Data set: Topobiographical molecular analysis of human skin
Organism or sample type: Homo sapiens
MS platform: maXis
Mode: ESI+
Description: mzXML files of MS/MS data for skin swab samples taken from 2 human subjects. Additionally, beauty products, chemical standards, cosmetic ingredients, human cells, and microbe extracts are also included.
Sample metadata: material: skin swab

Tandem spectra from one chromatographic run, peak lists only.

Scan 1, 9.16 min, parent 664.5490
n ProductMz Int.
1 115.110 396
2 117.093 396
3 173.158 490
4 241.194 434
5 291.215 490
6 312.312 434
7 370.296 434
8 378.339 490
9 438.782 471
10 485.337 415
11 505.336 415
12 655.994 999
13 656.501 453
14 658.168 849
15 658.501 471
16 662.440 603
17 662.507 566
18 662.619 434

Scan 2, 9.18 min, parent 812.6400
n ProductMz Int.
1 115.111 45
2 117.091 79
3 173.154 172
4 175.131 37
5 231.197 35
6 233.177 31
7 234.179 22
8 269.718 28
9 311.223 30
10 313.198 25
11 429.280 37
12 809.103 28
13 809.617 767
14 810.118 999
15 810.619 601
16 810.888 27
17 810.997 25
18 811.118 274

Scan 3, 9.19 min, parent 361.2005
n ProductMz Int.
1 105.032 235
2 105.056 76
3 107.968 55
4 150.933 60
5 163.076 999
6 164.079 205
7 165.074 52
8 177.176 55
9 189.006 52
10 189.055 57
11 192.954 63
12 316.995 55
13 320.097 57

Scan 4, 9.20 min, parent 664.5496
n ProductMz Int.
1 115.111 374
2 117.090 237
3 173.153 802
4 174.157 187
5 231.197 207
6 243.176 157
7 269.719 134
8 272.191 164
9 289.232 134
10 366.286 120
11 563.370 167
12 642.651 134
13 655.993 999
14 656.500 501
15 657.006 200
16 658.477 264
17 662.168 137
18 662.481 147

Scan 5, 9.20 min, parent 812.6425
n ProductMz Int.
1 115.112 70
2 117.091 91
3 173.154 154
4 175.132 47
5 176.135 23
6 214.147 21
7 231.195 63
8 233.174 46
9 255.155 21
10 269.722 24
11 429.283 29
12 562.455 22
13 801.598 30
14 809.614 773
15 810.030 39
16 810.117 999
17 810.619 461
18 811.121 245

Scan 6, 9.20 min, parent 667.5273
n ProductMz Int.
1 115.111 121
2 117.091 29
3 173.153 115
4 175.133 109
5 214.156 41
6 231.197 80
7 233.176 52
8 356.785 29
9 487.324 29
10 655.994 118
11 656.496 70
12 656.995 50
13 658.467 59
14 658.979 47
15 664.509 999
16 665.011 626
17 665.515 340
18 666.017 154

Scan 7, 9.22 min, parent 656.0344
n ProductMz Int.
1 115.110 554
2 117.092 481
3 173.155 547
4 174.164 306
5 175.133 233
6 231.197 394
7 232.199 277
8 233.175 299
9 251.186 277
10 269.720 999
11 272.192 197
12 281.248 197
13 289.238 496
14 301.217 511
15 307.236 270
16 327.760 416
17 463.356 212
18 653.490 503

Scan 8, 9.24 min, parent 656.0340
n ProductMz Int.
1 115.111 403
2 117.091 500
3 173.154 999
4 231.196 697
5 233.176 447
6 241.200 347
7 269.720 861
8 270.221 261
9 289.240 220
10 291.214 201
11 298.738 347
12 301.221 276
13 308.240 194
14 309.225 190
15 327.760 216
16 347.278 235
17 357.285 294
18 405.318 209

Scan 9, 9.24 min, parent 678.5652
n ProductMz Int.
1 255.230 185
2 256.244 139
3 292.303 176
4 312.745 109
5 337.105 684
6 365.136 999
7 366.136 328
8 400.313 113
9 495.269 130
10 551.333 155
11 552.336 113
12 663.451 197
13 664.454 118
14 674.978 214
15 675.473 357
16 675.974 571
17 676.448 126
18 676.983 155

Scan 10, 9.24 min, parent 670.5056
n ProductMz Int.
1 115.111 86
2 117.090 28
3 173.153 86
4 231.198 27
5 243.174 21
6 272.197 31
7 272.700 21
8 427.295 24
9 503.354 24
10 658.478 38
11 658.978 47
12 659.479 43
13 659.986 25
14 666.990 772
15 667.491 999
16 667.992 525
17 668.495 215
18 668.997 88

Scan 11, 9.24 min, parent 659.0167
n ProductMz Int.
1 115.112 285
2 117.091 300
3 173.154 709
4 231.196 276
5 232.196 140
6 233.172 188
7 269.721 364
8 270.226 166
9 272.201 155
10 289.237 162
11 298.742 231
12 301.214 114
13 327.765 252
14 328.260 114
15 472.865 131
16 655.997 999
17 656.498 833
18 656.998 390

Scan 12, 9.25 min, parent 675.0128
n ProductMz Int.
1 115.112 408
2 117.092 224
3 173.152 316
4 177.092 234
5 227.203 224
6 255.231 805
7 283.260 255
8 309.200 245
9 309.279 367
10 337.103 612
11 365.136 530
12 532.815 224
13 666.467 469
14 670.014 571
15 670.975 387
16 671.472 999
17 671.967 326
18 672.480 500

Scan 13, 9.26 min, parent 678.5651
n ProductMz Int.
1 173.156 226
2 227.200 167
3 255.232 532
4 256.235 274
5 292.307 161
6 337.104 602
7 365.135 999
8 366.140 344
9 495.262 258
10 551.331 236
11 560.353 172
12 608.402 167
13 619.389 172
14 666.972 177
15 670.498 285
16 674.970 656
17 675.472 973
18 675.977 726

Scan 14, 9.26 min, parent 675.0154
n ProductMz Int.
1 115.111 336
2 116.126 267
3 173.153 310
4 233.171 422
5 255.231 939
6 283.264 310
7 309.291 258
8 337.104 284
9 365.134 525
10 506.405 327
11 660.622 250
12 666.964 387
13 670.011 534
14 670.970 999
15 671.474 482
16 672.006 336
17 672.485 293
18 673.483 276

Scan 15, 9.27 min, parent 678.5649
n ProductMz Int.
1 115.109 185
2 117.090 234
3 173.152 451
4 227.199 173
5 252.152 117
6 255.231 999
7 256.237 262
8 337.105 584
9 338.111 201
10 365.136 705
11 366.138 282
12 664.472 201
13 666.467 157
14 671.018 121
15 674.975 765
16 675.476 975
17 675.976 652
18 676.478 358

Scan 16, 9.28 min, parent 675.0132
n ProductMz Int.
1 115.115 239
2 117.090 213
3 173.152 500
4 231.197 175
5 255.231 999
6 283.261 154
7 309.279 239
8 337.105 213
9 365.135 532
10 589.495 170
11 666.462 292
12 670.502 165
13 670.973 547
14 671.113 149
15 671.475 478
16 672.005 250
17 672.480 170
18 673.486 175

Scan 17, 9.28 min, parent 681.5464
n ProductMz Int.
1 115.113 40
2 117.089 39
3 173.152 82
4 227.197 56
5 255.231 211
6 256.235 54
7 337.106 65
8 365.136 239
9 366.138 50
10 670.512 44
11 677.958 136
12 678.451 164
13 678.526 999
14 678.585 118
15 678.957 60
16 679.028 768
17 679.529 406
18 680.027 126

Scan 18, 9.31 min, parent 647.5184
n ProductMz Int.
1 107.968 142
2 115.111 380
3 117.091 328
4 118.095 121
5 173.154 999
6 175.133 422
7 203.161 152
8 231.196 605
9 232.199 183
10 233.175 228
11 234.179 207
12 289.245 149
13 291.216 335
14 337.106 180
15 349.253 145
16 406.306 114
17 407.305 211
18 561.451 218

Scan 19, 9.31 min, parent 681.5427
n ProductMz Int.
1 115.112 163
2 117.093 70
3 173.154 161
4 231.197 67
5 255.233 127
6 337.108 219
7 365.134 407
8 366.141 110
9 367.139 68
10 670.514 75
11 677.953 236
12 678.453 140
13 678.525 999
14 678.945 92
15 679.026 925
16 679.530 830
17 679.599 86
18 680.032 450

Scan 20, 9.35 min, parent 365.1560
n ProductMz Int.
1 123.940 587
2 129.988 558
3 141.113 587
4 223.134 587
5 235.098 705
6 243.095 940
7 249.191 705
8 363.158 999

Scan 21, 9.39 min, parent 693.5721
n ProductMz Int.
1 115.111 565
2 117.092 999
3 145.128 368
4 173.152 775
5 175.135 381
6 231.203 329
7 281.264 631
8 292.297 434
9 622.560 329
10 677.474 329
11 678.634 421
12 685.007 513
13 685.520 539
14 690.668 447
15 690.969 329
16 691.509 434
17 691.617 394
18 691.678 329

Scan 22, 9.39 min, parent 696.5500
n ProductMz Int.
1 107.966 64
2 117.090 97
3 173.154 144
4 174.155 63
5 231.193 102
6 244.158 46
7 268.818 69
8 360.860 52
9 446.310 47
10 655.995 49
11 685.021 66
12 686.024 185
13 688.492 66
14 693.531 918
15 693.670 59
16 694.030 999
17 694.531 335
18 695.036 180

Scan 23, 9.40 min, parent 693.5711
n ProductMz Int.
1 115.111 520
2 117.088 340
3 173.153 999
4 174.154 291
5 231.198 423
6 232.200 368
7 233.174 236
8 262.261 298
9 270.221 278
10 326.305 291
11 429.284 243
12 685.016 798
13 685.522 513
14 686.022 493
15 686.518 278
16 687.997 284
17 690.504 250
18 691.519 250

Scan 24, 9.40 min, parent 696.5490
n ProductMz Int.
1 115.112 76
2 116.115 48
3 117.091 110
4 173.153 171
5 175.137 45
6 232.200 40
7 233.175 64
8 298.737 44
9 349.264 40
10 685.013 71
11 685.513 84
12 686.018 34
13 686.519 37
14 687.526 44
15 693.533 999
16 694.033 773
17 694.535 651
18 695.031 117

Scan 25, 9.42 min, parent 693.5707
n ProductMz Int.
1 115.112 553
2 117.092 483
3 159.138 117
4 173.153 999
5 175.134 170
6 231.196 382
7 233.175 148
8 269.718 201
9 272.195 187
10 298.739 114
11 299.243 131
12 327.756 226
13 685.016 826
14 685.520 801
15 686.020 276
16 686.524 151
17 687.498 159
18 688.006 109

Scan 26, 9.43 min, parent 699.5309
n ProductMz Int.
1 115.110 33
2 173.153 55
3 174.156 29
4 231.195 27
5 272.695 22
6 312.222 21
7 359.261 22
8 387.268 25
9 427.302 27
10 687.495 24
11 687.994 28
12 688.502 22
13 688.983 25
14 696.010 517
15 696.510 999
16 697.012 356
17 697.510 131
18 698.012 41

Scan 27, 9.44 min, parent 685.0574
n ProductMz Int.
1 115.113 167
2 117.092 163
3 173.153 999
4 175.132 231
5 231.193 561
6 232.198 135
7 233.171 342
8 269.722 191
9 272.198 143
10 298.737 159
11 299.746 207
12 327.763 151
13 328.264 159
14 385.802 227
15 405.318 143
16 669.522 143
17 682.548 179
18 683.505 239

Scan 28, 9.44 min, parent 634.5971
n ProductMz Int.
1 107.964 94
2 141.129 83
3 173.156 135
4 175.129 79
5 185.134 83
6 185.156 86
7 226.945 83
8 241.225 83
9 255.231 999
10 256.239 116
11 269.250 86
12 270.255 98
13 270.708 86
14 283.262 139
15 284.268 101
16 291.223 98
17 594.450 86
18 632.580 150

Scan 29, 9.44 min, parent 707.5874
n ProductMz Int.
1 115.113 166
2 141.110 150
3 173.154 158
4 228.205 150
5 231.188 142
6 255.232 174
7 283.260 121
8 341.229 101
9 365.137 999
10 366.139 324
11 495.263 113
12 551.311 105
13 694.522 105
14 703.989 194
15 704.495 295
16 704.606 247
17 705.002 267
18 705.487 230

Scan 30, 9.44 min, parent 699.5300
n ProductMz Int.
1 115.111 29
2 173.154 39
3 174.158 17
4 185.133 22
5 231.197 26
6 243.177 23
7 272.193 21
8 301.221 27
9 309.281 18
10 429.281 22
11 687.996 33
12 688.499 26
13 695.535 22
14 696.008 686
15 696.511 999
16 697.013 442
17 697.514 185
18 698.018 51

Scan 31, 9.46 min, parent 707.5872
n ProductMz Int.
1 115.114 171
2 117.091 159
3 253.215 130
4 255.231 167
5 281.251 259
6 283.263 247
7 311.294 121
8 312.351 125
9 365.137 999
10 366.140 188
11 695.487 163
12 699.538 167
13 703.999 543
14 704.495 560
15 704.604 159
16 705.002 397
17 705.486 460
18 705.990 167

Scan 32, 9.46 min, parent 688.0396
n ProductMz Int.
1 115.110 394
2 117.092 366
3 173.154 508
4 174.157 133
5 231.199 447
6 233.174 275
7 241.201 158
8 243.175 133
9 269.718 196
10 272.196 172
11 298.741 154
12 299.240 245
13 301.217 140
14 327.764 172
15 685.018 999
16 685.519 734
17 686.021 387
18 686.518 354

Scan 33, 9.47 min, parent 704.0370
n ProductMz Int.
1 173.155 169
2 227.140 132
3 251.177 132
4 281.248 481
5 295.250 132
6 365.137 999
7 685.020 153
8 689.616 127
9 695.494 153
10 695.990 185
11 696.494 132
12 699.032 185
13 699.988 286
14 700.491 656
15 700.986 206
16 701.198 137
17 701.533 254
18 702.527 164

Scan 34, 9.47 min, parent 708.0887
n ProductMz Int.
1 115.111 111
2 117.091 97
3 173.154 111
4 231.194 108
5 233.180 99
6 244.146 88
7 341.776 85
8 365.136 999
9 366.141 272
10 685.534 88
11 699.029 108
12 704.499 556
13 704.600 125
14 704.680 94
15 704.997 514
16 705.495 312
17 706.005 99
18 706.475 602

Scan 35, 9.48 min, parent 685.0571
n ProductMz Int.
1 115.113 324
2 117.090 503
3 173.154 999
4 174.159 257
5 175.132 252
6 231.197 498
7 232.198 192
8 233.176 413
9 269.719 344
10 270.220 177
11 289.238 339
12 291.215 174
13 298.741 262
14 301.218 197
15 327.762 169
16 328.263 229
17 347.278 164
18 385.806 154

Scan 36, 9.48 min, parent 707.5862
n ProductMz Int.
1 115.112 131
2 117.091 119
3 173.152 265
4 280.178 111
5 281.253 207
6 309.208 88
7 365.137 999
8 366.138 181
9 699.029 123
10 699.543 200
11 704.001 334
12 704.498 638
13 704.851 131
14 705.001 630
15 705.498 200
16 705.627 119
17 705.957 131
18 706.000 127

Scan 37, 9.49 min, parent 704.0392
n ProductMz Int.
1 115.113 117
2 173.150 144
3 231.198 204
4 281.247 221
5 283.263 114
6 309.278 124
7 365.139 999
8 366.143 150
9 695.497 147
10 695.994 120
11 696.474 120
12 699.028 144
13 699.529 100
14 699.990 508
15 700.498 401
16 700.865 144
17 700.985 424
18 702.180 120

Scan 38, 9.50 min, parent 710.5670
n ProductMz Int.
1 173.152 90
2 174.163 53
3 289.236 53
4 365.137 237
5 366.138 44
6 367.150 44
7 607.411 41
8 663.453 42
9 699.545 73
10 706.478 85
11 706.974 152
12 707.475 188
13 707.547 862
14 707.976 50
15 708.049 999
16 708.321 55
17 708.554 328
18 709.051 249

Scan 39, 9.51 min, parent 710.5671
n ProductMz Int.
1 115.111 52
2 117.090 119
3 173.155 51
4 233.177 35
5 298.742 43
6 365.136 182
7 366.144 122
8 664.470 53
9 685.529 56
10 699.047 41
11 706.474 65
12 706.973 116
13 707.477 93
14 707.551 844
15 707.972 85
16 708.049 999
17 708.548 492
18 709.054 116

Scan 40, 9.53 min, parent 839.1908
n ProductMz Int.
1 107.964 342
2 127.148 301
3 173.154 999
4 203.061 301
5 214.060 301
6 298.746 328
7 329.174 328
8 365.135 315
9 522.858 301
10 524.837 315
11 532.036 315
12 587.468 301
13 692.841 342
14 697.475 356
15 698.497 370
16 706.467 301
17 781.562 315
18 836.852 452

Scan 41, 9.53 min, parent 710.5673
n ProductMz Int.
1 115.111 131
2 173.154 118
3 365.136 337
4 366.140 89
5 495.259 66
6 551.323 107
7 694.596 72
8 699.025 59
9 703.088 80
10 705.033 56
11 706.984 210
12 707.476 176
13 707.547 815
14 707.976 125
15 708.049 999
16 708.551 544
17 708.972 61
18 709.048 145

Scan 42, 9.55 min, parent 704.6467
n ProductMz Int.
1 115.112 273
2 117.091 195
3 173.153 945
4 177.108 149
5 231.195 510
6 233.177 307
7 251.164 149
8 280.184 249
9 281.248 555
10 282.248 153
11 289.239 224
12 291.216 220
13 307.238 187
14 347.282 203
15 365.136 999
16 366.137 166
17 695.993 178
18 700.504 170

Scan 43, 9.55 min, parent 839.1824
n ProductMz Int.
1 115.111 484
2 117.092 999
3 134.112 379
4 145.123 394
5 173.154 923
6 231.196 591
7 291.219 379
8 438.287 409
9 556.446 439
10 587.466 621
11 588.466 379
12 672.425 484
13 697.506 424
14 698.483 591
15 699.992 394
16 796.560 409
17 830.603 379
18 836.296 409

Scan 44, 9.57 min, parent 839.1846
n ProductMz Int.
1 115.112 999
2 117.092 468
3 145.124 234
4 157.141 225
5 173.153 855
6 175.131 450
7 185.142 225
8 231.194 342
9 233.171 441
10 243.171 243
11 347.275 207
12 417.983 270
13 429.279 324
14 587.467 567
15 672.437 441
16 705.616 234
17 835.543 243
18 837.589 225

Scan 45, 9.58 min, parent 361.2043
n ProductMz Int.
1 96.118 52
2 105.034 380
3 106.041 66
4 107.038 57
5 133.085 55
6 135.046 52
7 163.076 999
8 164.079 104
9 165.077 55
10 287.096 57
11 359.115 63

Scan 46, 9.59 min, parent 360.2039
n ProductMz Int.
1 105.034 286
2 123.118 57
3 130.992 55
4 144.112 52
5 163.024 47
6 163.076 999
7 164.080 241
8 212.127 50
9 277.920 50
10 279.198 45
11 281.244 52

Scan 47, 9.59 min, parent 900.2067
n ProductMz Int.
1 115.111 112
2 117.090 203
3 133.083 58
4 173.152 298
5 175.131 65
6 184.896 68
7 231.195 116
8 233.177 79
9 234.176 86
10 269.728 68
11 619.454 65
12 888.661 84
13 896.679 638
14 897.180 999
15 897.425 77
16 897.678 808
17 898.180 249
18 898.682 189

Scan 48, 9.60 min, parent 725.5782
n ProductMz Int.
1 175.129 108
2 337.108 216
3 365.132 120
4 579.344 120
5 705.506 112
6 714.036 141
7 714.540 158
8 715.049 137
9 716.996 108
10 721.491 120
11 721.540 162
12 722.182 120
13 722.326 129
14 722.553 999
15 723.054 904
16 723.187 120
17 723.553 460
18 724.056 257

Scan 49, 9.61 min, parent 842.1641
n ProductMz Int.
1 115.111 138
2 117.089 123
3 173.154 192
4 174.158 86
5 175.130 99
6 206.136 47
7 231.195 149
8 233.173 86
9 289.238 56
10 371.238 60
11 429.287 65
12 598.462 60
13 838.215 58
14 838.638 629
15 839.136 999
16 839.639 349
17 840.143 183
18 840.640 77

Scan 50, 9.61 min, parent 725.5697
n ProductMz Int.
1 115.110 60
2 117.092 100
3 119.086 173
4 173.154 121
5 175.133 80
6 233.174 111
7 289.240 70
8 371.242 76
9 580.360 72
10 705.502 88
11 706.497 107
12 714.544 88
13 722.553 772
14 723.058 999
15 723.174 72
16 723.501 115
17 723.557 494
18 724.059 115

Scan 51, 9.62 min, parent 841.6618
n ProductMz Int.
1 115.112 94
2 116.114 30
3 117.090 128
4 173.154 190
5 175.135 37
6 231.196 103
7 233.174 49
8 349.258 36
9 385.805 45
10 389.253 37
11 487.328 31
12 540.416 36
13 830.634 44
14 838.637 999
15 838.820 33
16 839.138 923
17 839.641 643
18 840.138 225

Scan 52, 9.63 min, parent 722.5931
n ProductMz Int.
1 101.100 256
2 115.112 637
3 117.091 874
4 119.084 296
5 173.155 907
6 175.132 197
7 231.193 197
8 233.175 322
9 269.725 171
10 515.627 210
11 705.508 302
12 706.500 237
13 714.040 999
14 714.535 348
15 717.772 230
16 720.210 500
17 720.562 302
18 720.766 210

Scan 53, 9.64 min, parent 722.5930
n ProductMz Int.
1 115.077 197
2 115.112 345
3 117.091 810
4 173.154 999
5 174.156 313
6 175.131 221
7 231.196 273
8 233.176 373
9 269.721 205
10 327.766 193
11 579.363 261
12 714.035 566
13 714.541 405
14 715.039 261
15 717.012 176
16 719.865 161
17 720.210 317
18 720.541 277

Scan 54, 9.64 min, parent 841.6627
n ProductMz Int.
1 115.111 80
2 117.089 61
3 173.152 188
4 175.132 64
5 231.193 48
6 233.174 57
7 369.267 36
8 405.313 33
9 429.285 27
10 445.315 32
11 487.324 34
12 603.426 27
13 728.512 30
14 830.122 27
15 838.635 805
16 839.138 999
17 839.639 639
18 840.138 256

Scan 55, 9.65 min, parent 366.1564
n ProductMz Int.
1 128.959 479
2 151.094 396
3 214.968 458
4 243.101 999
5 325.282 645

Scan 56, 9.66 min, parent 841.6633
n ProductMz Int.
1 115.111 121
2 117.091 107
3 173.153 118
4 174.157 38
5 175.132 56
6 185.131 37
7 231.197 75
8 233.175 33
9 273.210 33
10 289.237 55
11 463.354 33
12 830.622 35
13 831.131 59
14 838.121 44
15 838.635 936
16 839.138 999
17 839.640 563
18 840.137 270

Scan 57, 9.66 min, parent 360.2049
n ProductMz Int.
1 105.031 479
2 106.037 120
3 107.967 69
4 120.006 63
5 163.076 999
6 164.076 158
7 295.181 50

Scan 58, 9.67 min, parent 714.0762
n ProductMz Int.
1 115.110 220
2 117.091 423
3 118.092 356
4 173.154 999
5 175.131 542
6 178.101 212
7 231.194 330
8 233.174 508
9 289.237 296
10 298.742 525
11 299.750 220
12 327.763 262
13 347.280 271
14 385.810 271
15 386.306 288
16 422.340 254
17 495.530 212
18 549.443 364

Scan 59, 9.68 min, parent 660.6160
n ProductMz Int.
1 157.118 223
2 185.134 242
3 214.155 582
4 219.206 291
5 232.190 242
6 269.247 359
7 272.201 505
8 281.247 999
9 282.250 349
10 283.259 505
11 291.213 242
12 309.272 378
13 311.293 359
14 359.264 252
15 385.801 233
16 407.343 320
17 419.390 262
18 424.339 242

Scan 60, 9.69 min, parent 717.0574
n ProductMz Int.
1 115.112 227
2 133.085 100
3 173.153 999
4 175.133 137
5 231.197 280
6 233.176 140
7 269.722 247
8 270.223 105
9 272.696 112
10 298.737 182
11 301.219 122
12 327.763 215
13 349.256 97
14 414.818 112
15 714.038 999
16 714.537 712
17 715.037 689
18 715.541 280
